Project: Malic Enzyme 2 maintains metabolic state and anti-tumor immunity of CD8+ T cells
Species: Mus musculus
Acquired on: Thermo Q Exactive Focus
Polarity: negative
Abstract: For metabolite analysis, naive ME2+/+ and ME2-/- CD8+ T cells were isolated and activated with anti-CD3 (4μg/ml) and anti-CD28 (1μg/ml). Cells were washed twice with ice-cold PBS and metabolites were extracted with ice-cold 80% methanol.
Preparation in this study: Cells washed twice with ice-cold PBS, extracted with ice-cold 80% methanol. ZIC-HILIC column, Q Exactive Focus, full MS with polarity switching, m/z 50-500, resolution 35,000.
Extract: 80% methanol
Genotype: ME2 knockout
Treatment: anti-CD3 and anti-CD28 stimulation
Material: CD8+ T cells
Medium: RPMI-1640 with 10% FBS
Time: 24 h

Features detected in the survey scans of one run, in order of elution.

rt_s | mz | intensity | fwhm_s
911 | 756.542 | 5.4e5 | 15
911 | 954.542 | 5.0e5 | 15
911 | 621.026 | 4.1e5 | 14
912 | 456.018 | 1.7e6 | 40
912 | 986.014 | 1.6e6 | 18
912 | 141.028 | 1.1e6 | 13
912 | 872.038 | 8.8e5 | 16
912 | 91.223 | 8.5e5 | 28
912 | 387.006 | 7.2e5 | 8
912 | 70.449 | 7.2e5 | 32
912 | 800.051 | 5.0e5 | 20
913 | 903.509 | 2.2e6 | 19
913 | 879.547 | 1.9e6 | 14
913 | 387.040 | 1.9e6 | 33
913 | 826.017 | 1.6e6 | 24
913 | 761.014 | 1.3e6 | 17
913 | 813.996 | 1.2e6 | 22
913 | 963.054 | 9.3e5 | 16
913 | 839.047 | 8.4e5 | 17
913 | 856.971 | 7.2e5 | 14
913 | 427.010 | 6.1e5 | 18
913 | 79.561 | 5.3e5 | 26
913 | 994.957 | 4.8e5 | 11
915 | 879.003 | 2.0e6 | 32
915 | 669.480 | 1.4e6 | 25
915 | 688.975 | 9.3e5 | 25
915 | 843.519 | 8.6e5 | 17
915 | 390.035 | 8.2e5 | 36
915 | 661.970 | 6.8e5 | 16
915 | 780.463 | 5.7e5 | 10
915 | 785.517 | 5.0e5 | 7
915 | 276.992 | 4.8e5 | 14
916 | 955.990 | 2.2e6 | 18
916 | 854.996 | 1.7e6 | 17
916 | 264.016 | 1.4e6 | 39
916 | 863.007 | 1.1e6 | 9
916 | 744.014 | 1.1e6 | 16
916 | 594.991 | 9.5e5 | 10
916 | 807.992 | 9.0e5 | 21
916 | 616.998 | 8.6e5 | 17
916 | 751.984 | 8.5e5 | 24
916 | 907.980 | 8.4e5 | 29
916 | 523.002 | 7.8e5 | 39
916 | 729.976 | 7.6e5 | 10
916 | 949.022 | 7.3e5 | 21
916 | 845.466 | 7.3e5 | 13
916 | 833.987 | 7.0e5 | 18
916 | 100.334 | 6.8e5 | 30
916 | 76.256 | 6.2e5 | 6
916 | 306.019 | 5.9e5 | 17
916 | 721.961 | 5.8e5 | 10
916 | 679.010 | 4.6e5 | 5
916 | 88.672 | 4.0e5 | 9
917 | 772.993 | 1.7e6 | 26
917 | 88.561 | 1.6e6 | 31
917 | 802.015 | 1.4e6 | 25
917 | 292.011 | 1.3e6 | 39
917 | 838.545 | 1.3e6 | 14
917 | 895.999 | 1.3e6 | 11
917 | 797.545 | 1.1e6 | 7
917 | 954.042 | 9.2e5 | 17
917 | 966.022 | 8.2e5 | 20
917 | 82.004 | 7.2e5 | 9
917 | 669.003 | 6.3e5 | 14
917 | 674.494 | 6.0e5 | 15
917 | 117.258 | 5.2e5 | 25
917 | 129.006 | 4.2e5 | 8
917 | 137.759 | 3.9e5 | 19
918 | 973.030 | 2.2e6 | 16
918 | 860.996 | 1.7e6 | 37
918 | 797.499 | 1.4e6 | 10
918 | 908.020 | 1.3e6 | 14
918 | 936.998 | 1.2e6 | 21
918 | 879.502 | 1.1e6 | 17
918 | 826.519 | 1.0e6 | 6
918 | 97.672 | 8.6e5 | 24
918 | 889.994 | 8.0e5 | 32
918 | 587.000 | 7.9e5 | 15
918 | 938.974 | 6.8e5 | 7
918 | 387.132 | 6.0e5 | 33
918 | 791.027 | 5.2e5 | 6
918 | 106.784 | 4.2e5 | 16
918 | 469.171 | 3.8e5 | 14
919 | 792.485 | 1.6e6 | 13
919 | 727.521 | 1.5e6 | 17
919 | 867.018 | 1.4e6 | 13
919 | 469.052 | 1.3e6 | 19
919 | 686.520 | 1.3e6 | 15
919 | 504.997 | 1.2e6 | 34
919 | 592.029 | 1.1e6 | 30
919 | 966.961 | 1.1e6 | 11
919 | 920.504 | 1.0e6 | 30
919 | 956.491 | 9.2e5 | 18
919 | 676.994 | 7.0e5 | 19
919 | 763.464 | 6.1e5 | 8
919 | 96.757 | 5.1e5 | 5
920 | 649.011 | 1.8e6 | 7
920 | 485.004 | 1.8e6 | 6
920 | 403.001 | 1.7e6 | 7
920 | 731.014 | 1.5e6 | 6
